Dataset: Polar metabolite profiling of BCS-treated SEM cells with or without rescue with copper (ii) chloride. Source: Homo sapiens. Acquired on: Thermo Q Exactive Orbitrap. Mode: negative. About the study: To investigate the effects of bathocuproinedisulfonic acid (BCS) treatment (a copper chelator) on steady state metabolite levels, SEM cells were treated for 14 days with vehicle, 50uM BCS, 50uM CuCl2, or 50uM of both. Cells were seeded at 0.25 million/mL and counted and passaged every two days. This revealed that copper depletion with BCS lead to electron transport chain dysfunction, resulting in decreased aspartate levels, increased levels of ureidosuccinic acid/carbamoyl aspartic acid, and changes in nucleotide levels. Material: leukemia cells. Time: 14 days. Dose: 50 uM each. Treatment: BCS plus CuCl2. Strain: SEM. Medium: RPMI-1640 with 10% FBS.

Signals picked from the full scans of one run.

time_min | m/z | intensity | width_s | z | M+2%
2.90 | 105.019 | 1.1e5 | 22 | - | -
2.90 | 396.947 | 1.0e5 | 20 | - | -
2.92 | 178.051 | 4.2e5 | 13 | - | -
2.92 | 197.009 | 2.8e5 | 30 | - | -
2.92 | 169.026 | 1.8e5 | 15 | - | -
2.92 | 183.030 | 1.3e5 | 24 | - | -
2.92 | 223.029 | 1.2e5 | 12 | - | -
2.92 | 173.046 | 1.2e5 | 33 | - | -
2.92 | 168.050 | 1.1e5 | 18 | - | -
2.95 | 353.049 | 1.2e6 | 10 | 1 | 4
2.95 | 415.007 | 5.0e5 | 9 | 1 | -
2.95 | 313.057 | 2.8e5 | 27 | - | -
2.95 | 182.046 | 2.6e5 | 19 | - | -
2.95 | 255.051 | 2.3e5 | 25 | - | -
2.95 | 87.009 | 2.0e5 | 16 | - | -
2.95 | 352.991 | 1.9e5 | 10 | 1 | -
2.95 | 123.056 | 1.8e5 | 18 | - | -
2.95 | 157.051 | 1.7e5 | 73 | - | -
2.95 | 136.040 | 1.7e5 | 34 | - | -
2.95 | 154.947 | 1.5e5 | 52 | - | -
2.95 | 166.051 | 1.3e5 | 16 | - | -
2.95 | 355.068 | 1.2e5 | 22 | - | -
2.95 | 157.014 | 1.1e5 | 7 | - | -
2.97 | 366.971 | 4.5e5 | 27 | - | -
2.97 | 371.017 | 1.9e5 | 9 | 1 | -
2.97 | 165.019 | 1.1e6 | 37 | 1 | -
2.97 | 172.958 | 3.7e5 | 55 | - | -
2.97 | 200.002 | 3.2e5 | 54 | - | -
2.97 | 180.989 | 3.1e5 | 88 | - | -
2.97 | 113.024 | 1.9e5 | 16 | - | -
2.97 | 125.024 | 1.8e5 | 51 | - | -
2.97 | 113.036 | 1.5e5 | 7 | - | -
2.97 | 343.067 | 1.4e5 | 33 | - | -
2.97 | 189.041 | 1.3e5 | 15 | - | -
3.00 | 133.087 | 1.8e5 | 15 | - | -
3.00 | 127.040 | 1.8e5 | 33 | - | -
3.00 | 209.057 | 1.1e5 | 22 | - | -
3.00 | 153.993 | 1.1e5 | 7 | - | -
3.02 | 120.999 | 6.3e5 | 37 | - | -
3.02 | 446.971 | 4.2e5 | 37 | - | -
3.02 | 179.995 | 4.1e5 | 64 | - | -
3.02 | 267.028 | 2.4e5 | 36 | - | -
3.02 | 176.039 | 1.6e5 | 24 | - | -
3.02 | 186.114 | 1.1e5 | 16 | - | -
3.05 | 197.021 | 4.5e5 | 16 | - | -
3.05 | 480.891 | 2.9e5 | 22 | - | -
3.05 | 183.012 | 2.7e5 | 58 | - | -
3.07 | 166.054 | 1.6e6 | 71 | 1 | -
3.07 | 185.112 | 3.5e5 | 102 | - | -
3.07 | 266.020 | 1.1e5 | 12 | - | -
3.10 | 397.947 | 7.6e5 | 28 | - | -
3.10 | 259.045 | 4.8e5 | 24 | - | -
3.10 | 309.062 | 4.0e5 | 14 | 1 | -
3.10 | 137.024 | 3.3e5 | 24 | - | -
3.10 | 198.954 | 2.8e5 | 58 | - | -
3.10 | 100.986 | 1.9e5 | 61 | - | -
3.10 | 276.932 | 1.7e5 | 48 | - | -
3.10 | 184.992 | 1.1e5 | 18 | - | -
3.10 | 170.028 | 1.0e5 | 40 | - | -
3.12 | 192.013 | 1.9e5 | 30 | - | -
3.12 | 298.914 | 1.2e5 | 50 | - | -
3.15 | 169.098 | 2.5e5 | 82 | - | -
3.15 | 199.025 | 2.3e5 | 24 | - | -
3.15 | 159.066 | 1.9e5 | 15 | - | -
3.15 | 253.035 | 1.7e5 | 37 | - | -
3.17 | 211.061 | 5.3e5 | 13 | - | -
3.17 | 287.041 | 4.4e5 | 15 | - | -
3.17 | 424.958 | 1.6e5 | 12 | - | -
3.17 | 144.111 | 1.5e5 | 52 | - | -
3.17 | 181.014 | 1.1e5 | 15 | - | -
3.17 | 285.062 | 1.1e5 | 15 | - | -
3.20 | 120.999 | 4.5e5 | 6 | - | -
3.20 | 108.996 | 1.8e5 | 54 | - | -
3.20 | 131.035 | 1.4e5 | 31 | - | -
3.20 | 154.015 | 1.4e5 | 22 | - | -
3.20 | 147.030 | 1.3e5 | 28 | - | -
3.20 | 116.080 | 1.3e5 | 12 | - | -
3.20 | 370.930 | 1.2e5 | 12 | - | -
3.20 | 269.030 | 1.2e5 | 24 | - | -
3.22 | 285.025 | 1.5e5 | 12 | - | -
3.22 | 742.956 | 2.5e5 | 18 | - | -
3.22 | 170.046 | 1.5e5 | 10 | - | -
3.22 | 283.046 | 1.5e5 | 33 | - | -
3.22 | 185.046 | 1.4e5 | 27 | - | -
3.22 | 226.181 | 1.4e5 | 5 | - | -
3.22 | 99.045 | 1.2e5 | 19 | - | -
3.22 | 177.092 | 1.2e5 | 54 | - | -
3.22 | 183.030 | 1.1e5 | 9 | - | -
3.24 | 458.961 | 1.1e5 | 21 | - | -
3.25 | 167.994 | 1.3e6 | 12 | - | -
3.25 | 204.981 | 7.9e5 | 16 | - | -
3.25 | 76.970 | 5.3e5 | 105 | - | -
3.25 | 320.973 | 2.3e5 | 9 | - | -
3.25 | 243.051 | 2.0e5 | 22 | - | -
3.25 | 182.010 | 1.8e5 | 57 | - | -
3.25 | 370.973 | 1.7e5 | 10 | - | -
3.25 | 346.981 | 1.2e5 | 19 | - | -
3.25 | 229.036 | 1.1e5 | 9 | - | -
3.25 | 399.942 | 1.0e5 | 27 | - | -
3.27 | 412.956 | 8.3e5 | 21 | - | -
3.27 | 427.032 | 1.1e5 | 6 | - | -
3.27 | 107.991 | 6.7e5 | 7 | - | -
3.27 | 257.030 | 4.4e5 | 15 | - | -
3.27 | 80.965 | 3.9e5 | 108 | - | -
3.27 | 141.019 | 2.2e5 | 31 | - | -
3.27 | 186.004 | 1.8e5 | 12 | - | -
3.27 | 275.041 | 1.8e5 | 19 | - | -
3.27 | 488.911 | 1.5e5 | 13 | - | -
3.27 | 243.991 | 1.5e5 | 10 | - | -
3.27 | 139.040 | 1.5e5 | 40 | - | -
3.27 | 594.965 | 1.3e5 | 12 | - | -
3.27 | 92.022 | 1.1e5 | 6 | - | -
3.30 | 166.999 | 5.0e5 | 18 | - | -
3.30 | 96.977 | 2.5e5 | 98 | - | -
3.30 | 117.056 | 1.9e5 | 36 | - | -
3.30 | 127.004 | 1.6e5 | 18 | - | -
3.30 | 235.025 | 1.2e5 | 12 | - | -
3.30 | 608.890 | 1.2e5 | 9 | - | -
3.30 | 154.087 | 1.1e5 | 6 | - | -
3.30 | 215.056 | 1.1e5 | 9 | - | -
3.32 | 411.964 | 1.7e6 | 15 | - | -
3.32 | 322.981 | 2.5e5 | 18 | - | -
3.32 | 91.022 | 1.9e6 | 58 | - | -
3.32 | 171.030 | 4.6e5 | 16 | - | -
3.32 | 168.030 | 4.2e5 | 24 | - | -
3.32 | 99.009 | 3.6e5 | 15 | - | -
3.32 | 413.960 | 2.3e5 | 13 | - | -
3.32 | 404.930 | 1.9e5 | 18 | - | -
3.32 | 161.046 | 1.8e5 | 21 | - | -
3.32 | 71.014 | 1.7e5 | 9 | - | -
3.32 | 153.988 | 1.6e5 | 9 | - | -
3.32 | 266.020 | 1.1e5 | 6 | - | -
3.35 | 319.970 | 1.4e6 | 16 | - | -
3.35 | 153.007 | 9.8e5 | 9 | - | -
3.35 | 448.920 | 8.0e5 | 25 | - | -
3.35 | 112.987 | 4.1e5 | 7 | - | -
3.35 | 135.030 | 3.7e5 | 13 | - | -
3.35 | 239.060 | 1.9e5 | 55 | - | -
3.35 | 150.990 | 1.6e5 | 12 | - | -
3.35 | 450.915 | 1.4e5 | 14 | - | -
3.35 | 125.997 | 1.4e5 | 6 | - | -
3.35 | 115.004 | 1.3e5 | 10 | - | -
3.35 | 263.021 | 1.3e5 | 6 | - | -
3.35 | 380.010 | 1.2e5 | 3 | - | -
3.36 | 552.934 | 9.5e5 | 12 | 1 | 17
3.36 | 453.991 | 6.0e5 | 16 | 1 | -
3.37 | 89.024 | 1.1e6 | 16 | - | -
3.37 | 161.009 | 4.8e5 | 12 | - | -
3.37 | 179.035 | 3.9e5 | 19 | - | -
3.37 | 908.840 | 3.3e5 | 15 | - | -
3.37 | 262.018 | 2.7e5 | 18 | - | -
3.37 | 584.910 | 2.5e5 | 10 | - | -
3.37 | 330.980 | 2.4e5 | 55 | - | -
3.37 | 118.005 | 2.4e5 | 59 | - | -
3.37 | 181.051 | 1.5e5 | 7 | - | -
3.39 | 876.870 | 1.0e6 | 18 | 1 | -
3.39 | 117.019 | 7.4e5 | 12 | - | -
3.39 | 427.172 | 6.3e5 | 10 | 1 | -
3.39 | 248.973 | 6.0e5 | 17 | - | -
3.39 | 290.979 | 4.6e5 | 16 | - | -
3.39 | 194.989 | 2.2e5 | 88 | - | -
3.39 | 108.995 | 2.1e5 | 13 | - | -
3.39 | 150.986 | 1.9e5 | 9 | - | -
3.39 | 340.963 | 1.8e5 | 13 | - | -
3.39 | 111.990 | 1.8e5 | 7 | - | -
3.39 | 220.147 | 1.7e5 | 10 | - | -
3.39 | 504.915 | 1.5e5 | 10 | - | -
3.39 | 94.990 | 1.4e5 | 9 | - | -
3.39 | 380.977 | 1.4e5 | 83 | - | -
3.39 | 370.930 | 1.3e5 | 7 | - | -
3.39 | 153.975 | 1.3e5 | 6 | - | -
3.41 | 426.998 | 1.4e6 | 9 | - | -
3.42 | 886.860 | 7.1e5 | 22 | - | -
3.42 | 213.041 | 3.1e5 | 32 | - | -
3.42 | 422.685 | 2.5e5 | 7 | - | -
3.42 | 168.999 | 2.3e5 | 12 | - | -
3.42 | 164.035 | 2.1e5 | 16 | - | -
3.42 | 431.252 | 2.0e5 | 6 | - | -
3.42 | 375.939 | 1.9e5 | 15 | - | -
3.42 | 126.990 | 1.8e5 | 15 | - | -
3.42 | 638.030 | 1.8e5 | 16 | - | -
3.42 | 184.894 | 1.7e5 | 9 | - | -
3.42 | 428.012 | 1.7e5 | 29 | - | -
3.42 | 221.155 | 1.5e5 | 3 | - | -
3.42 | 170.010 | 1.4e5 | 13 | - | -
3.44 | 152.984 | 5.5e5 | 6 | - | -
3.44 | 153.988 | 4.0e5 | 6 | - | -
3.44 | 184.952 | 3.5e5 | 7 | - | -
3.44 | 76.012 | 3.1e5 | 25 | - | -
3.44 | 171.066 | 2.2e5 | 9 | - | -
3.44 | 125.997 | 2.2e5 | 10 | - | -
3.44 | 155.035 | 2.0e5 | 10 | - | -
3.44 | 200.966 | 1.5e5 | 6 | - | -
3.44 | 371.065 | 1.3e5 | 26 | - | -
3.46 | 449.922 | 1.4e5 | 19 | - | -
3.47 | 431.933 | 4.0e5 | 22 | - | -
3.47 | 184.970 | 3.4e5 | 12 | - | -
3.47 | 139.051 | 2.7e5 | 28 | - | -
3.47 | 186.965 | 2.7e5 | 6 | - | -
3.47 | 166.016 | 2.6e5 | 9 | - | -
